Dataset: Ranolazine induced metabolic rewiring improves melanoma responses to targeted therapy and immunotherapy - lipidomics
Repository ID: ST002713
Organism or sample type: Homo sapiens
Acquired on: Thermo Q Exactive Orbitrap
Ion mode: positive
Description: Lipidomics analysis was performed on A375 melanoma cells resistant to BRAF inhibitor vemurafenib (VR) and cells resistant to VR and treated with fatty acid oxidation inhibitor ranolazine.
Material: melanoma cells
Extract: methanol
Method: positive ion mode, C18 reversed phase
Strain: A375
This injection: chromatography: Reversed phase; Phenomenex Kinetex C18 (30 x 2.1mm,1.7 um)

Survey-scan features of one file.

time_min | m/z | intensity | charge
2.04 | 325.1629 | 6.5e4 | -
2.04 | 321.2409 | 6.3e4 | -
2.04 | 455.2256 | 6.3e4 | -
2.04 | 309.2066 | 6.0e4 | -
2.04 | 197.1539 | 6.0e4 | -
2.04 | 309.1692 | 5.7e4 | -
2.04 | 569.4894 | 5.6e4 | -
2.04 | 164.9302 | 5.0e4 | -
2.04 | 279.1206 | 4.9e4 | -
2.04 | 335.1256 | 4.5e4 | -
2.04 | 527.4431 | 4.3e4 | -
2.06 | 327.2898 | 2.4e5 | -
2.06 | 345.3001 | 2.0e5 | -
2.06 | 539.4789 | 1.2e5 | -
2.06 | 399.1993 | 8.5e4 | -
2.06 | 381.1891 | 7.4e4 | -
2.06 | 323.1468 | 6.9e4 | -
2.06 | 343.1735 | 6.8e4 | -
2.06 | 339.1794 | 6.7e4 | -
2.06 | 311.1470 | 6.1e4 | -
2.06 | 271.2269 | 6.0e4 | -
2.06 | 307.1903 | 5.9e4 | -
2.06 | 427.2310 | 5.4e4 | -
2.06 | 212.1284 | 5.2e4 | -
2.06 | 555.4738 | 5.0e4 | -
2.06 | 281.0996 | 4.9e4 | -
2.06 | 345.1900 | 4.7e4 | -
2.06 | 523.3230 | 4.6e4 | -
2.06 | 487.2663 | 4.6e4 | -
2.06 | 155.0704 | 4.5e4 | -
2.06 | 359.1680 | 4.4e4 | -
2.06 | 293.2103 | 4.3e4 | -
2.06 | 165.1275 | 4.2e4 | -
2.06 | 135.0839 | 4.2e4 | -
2.08 | 455.3348 | 2.7e5 | -
2.08 | 415.3419 | 2.3e5 | -
2.08 | 447.2704 | 1.4e5 | -
2.08 | 328.3212 | 9.6e4 | -
2.08 | 453.2812 | 8.6e4 | -
2.08 | 281.1372 | 5.5e4 | -
